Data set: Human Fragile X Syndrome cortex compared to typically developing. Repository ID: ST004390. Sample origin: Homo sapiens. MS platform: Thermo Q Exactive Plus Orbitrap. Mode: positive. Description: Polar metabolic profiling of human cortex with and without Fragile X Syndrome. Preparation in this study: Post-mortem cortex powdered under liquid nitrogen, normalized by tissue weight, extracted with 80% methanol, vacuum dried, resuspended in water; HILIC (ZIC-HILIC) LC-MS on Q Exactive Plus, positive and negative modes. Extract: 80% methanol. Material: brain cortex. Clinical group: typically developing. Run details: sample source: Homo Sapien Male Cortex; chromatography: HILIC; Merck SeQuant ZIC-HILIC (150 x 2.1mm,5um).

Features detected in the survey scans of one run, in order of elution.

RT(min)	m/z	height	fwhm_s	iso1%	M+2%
10.75	766.546	1.2e5	22	-	-
10.75	932.887	1.2e5	7	-	-
10.75	284.961	6.6e4	28	-	-
10.77	635.142	1.6e5	19	-	-
10.77	779.697	1.3e5	16	-	-
10.77	99.086	1.2e5	17	-	-
10.77	987.820	8.6e4	10	-	-
10.77	118.065	7.6e4	50	-	-
10.77	143.118	4.8e4	10	-	-
10.80	232.165	6.7e5	20	-	-
10.80	215.154	6.2e5	6	-	-
10.80	355.019	2.1e5	23	-	-
10.80	141.139	1.3e5	58	-	-
10.80	94.066	6.3e4	12	-	-
10.80	148.097	5.6e4	22	-	-
10.80	136.084	5.0e4	13	-	-
10.80	213.094	5.0e4	13	-	-
10.82	307.083	4.4e5	20	27	-
10.82	238.038	3.3e5	17	-	-
10.82	146.165	2.4e5	31	-	-
10.82	225.131	1.4e5	68	-	-
10.82	131.118	1.0e5	70	-	-
10.82	129.139	9.9e4	29	-	-
10.82	129.066	8.9e4	39	-	-
10.82	171.138	7.9e4	57	-	-
10.82	179.126	7.5e4	47	-	-
10.82	316.284	7.0e4	20	-	-
10.84	76.076	3.5e5	25	-	-
10.84	248.076	1.9e5	22	-	-
10.84	172.116	9.2e4	61	-	-
10.84	184.181	8.3e4	54	-	-
10.84	128.071	7.8e4	65	-	-
10.84	286.958	6.7e4	42	-	-
10.84	161.128	6.5e4	22	-	-
10.87	101.060	1.0e5	55	-	-
10.87	233.169	8.4e4	12	-	-
10.87	171.100	7.7e4	58	-	-
10.87	259.092	7.0e4	12	-	-
10.87	142.086	5.0e4	9	-	-
10.89	712.293	1.7e5	6	-	-
10.89	285.069	8.4e4	18	-	-
10.89	250.051	8.0e4	20	-	-
10.89	89.071	7.5e4	52	-	-
10.89	120.089	6.7e4	52	-	-
10.89	193.134	5.7e4	26	-	-
10.92	188.116	1.5e5	19	-	-
10.92	237.164	1.4e5	67	-	-
10.92	556.137	8.5e4	16	-	-
10.92	131.162	6.9e4	36	-	-
10.92	245.077	6.0e4	9	-	-
10.92	161.096	5.7e4	15	-	-
10.92	277.199	5.3e4	29	-	-
10.92	83.086	5.0e4	6	-	-
10.92	123.081	4.8e4	10	-	-
10.94	324.217	7.7e4	50	-	-
10.94	279.101	6.2e4	32	-	-
10.94	161.980	4.6e4	10	-	-
10.97	271.053	1.4e5	16	-	-
10.97	203.007	1.3e5	115	-	-
10.97	375.223	1.2e5	18	-	-
10.97	766.699	1.1e5	23	-	-
10.97	369.224	1.1e5	16	-	-
10.97	128.107	6.0e4	45	-	-
10.99	298.187	2.5e5	19	-	-
10.99	102.128	1.2e5	73	-	-
10.99	883.524	7.2e4	26	-	-
10.99	118.123	7.0e4	47	-	-
10.99	144.102	5.9e4	16	-	-
10.99	990.758	5.5e4	12	-	-
11.01	249.072	4.2e5	19	-	-
11.01	219.170	2.4e5	18	-	-
11.01	284.197	1.9e5	45	-	-
11.01	839.596	1.4e5	20	-	-
11.01	80.050	8.2e4	45	-	-
11.01	100.025	5.9e4	6	-	-
11.01	179.049	5.8e4	36	-	-
11.04	466.014	1.5e5	22	-	-
11.04	190.107	1.2e5	70	-	-
11.06	840.449	2.8e5	29	-	-
11.06	987.701	2.1e5	12	-	-
11.06	989.114	1.9e5	20	-	-
11.06	935.053	1.3e5	13	-	-
11.06	887.053	1.2e5	9	-	-
11.09	840.749	1.8e5	32	-	-
11.09	884.419	1.6e5	20	-	-
11.09	985.762	8.5e4	16	-	-
11.11	934.333	1.0e5	13	120	-
11.14	934.220	2.9e5	9	-	-
11.14	987.408	1.6e5	13	-	-
11.14	152.057	1.4e5	34	-	-
11.14	991.113	1.1e5	23	-	-
11.14	417.377	8.7e4	61	-	-
11.14	124.087	7.5e4	60	-	-
11.14	251.070	6.0e4	31	-	-
11.16	932.773	2.5e5	10	-	-
11.16	932.941	2.1e5	15	149	-
11.16	883.735	1.7e5	28	-	-
11.16	883.579	1.3e5	13	-	-
11.16	800.618	1.1e5	18	-	-
11.16	990.876	9.8e4	13	-	-
